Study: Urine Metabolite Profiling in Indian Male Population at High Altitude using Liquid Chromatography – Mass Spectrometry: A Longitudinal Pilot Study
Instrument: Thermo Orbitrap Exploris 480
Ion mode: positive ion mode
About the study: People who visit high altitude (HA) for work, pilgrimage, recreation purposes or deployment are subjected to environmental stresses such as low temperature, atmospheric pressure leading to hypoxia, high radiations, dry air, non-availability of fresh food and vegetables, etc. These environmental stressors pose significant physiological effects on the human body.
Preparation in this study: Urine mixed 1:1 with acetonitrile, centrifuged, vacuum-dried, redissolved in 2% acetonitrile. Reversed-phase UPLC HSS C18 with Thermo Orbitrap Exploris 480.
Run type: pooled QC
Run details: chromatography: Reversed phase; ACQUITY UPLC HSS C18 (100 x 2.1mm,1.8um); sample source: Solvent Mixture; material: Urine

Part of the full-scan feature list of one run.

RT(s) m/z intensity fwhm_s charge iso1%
350 336.1080 3.9e7 5 1 15
350 373.1497 2.6e7 6 1 17
351 114.0662 1.4e8 11 - -
351 476.3070 2.9e7 5 1 20
352 326.1964 7.9e7 6 1 18
353 316.2121 4.7e7 6 1 18
354 225.1097 4.0e7 5 1 10
354 167.1068 3.9e7 5 1 10
355 243.1229 1.1e8 5 1 12
355 261.1335 5.1e7 5 1 12
355 283.1154 4.1e7 4 1 11
356 438.2352 3.9e7 5 1 23
357 266.1025 1.0e8 5 1 14
358 340.1757 1.2e8 5 1 18
359 260.1858 1.1e8 5 1 12
360 356.1894 2.4e7 5 1 18
361 342.1914 3.2e7 6 1 18
362 326.1964 5.7e7 5 1 19
362 278.1422 5.6e7 4 1 12
362 261.1599 4.6e7 4 1 14
362 162.0551 3.9e7 5 1 10
362 520.3331 3.4e7 4 1 25
364 319.1654 5.3e7 5 1 18
364 240.1232 3.2e7 4 1 11
365 337.1760 8.6e7 4 1 18
367 328.2120 2.2e8 5 1 17
369 332.2069 1.1e8 5 1 17
371 297.1446 4.4e7 5 1 15
371 376.1606 2.3e7 6 1 15
372 564.3592 2.3e7 4 1 29
373 264.1960 2.7e7 4 1 13
374 369.1293 4.0e8 5 1 16
374 330.2277 5.8e7 7 1 18
374 518.2235 4.3e7 4 1 26
375 176.0707 1.4e8 4 1 11
375 352.1029 3.9e7 5 1 18
376 257.1495 1.9e9 5 1 13
376 272.1858 1.0e8 4 1 15
376 283.1290 9.2e7 5 1 14
376 240.1232 4.5e7 5 1 11
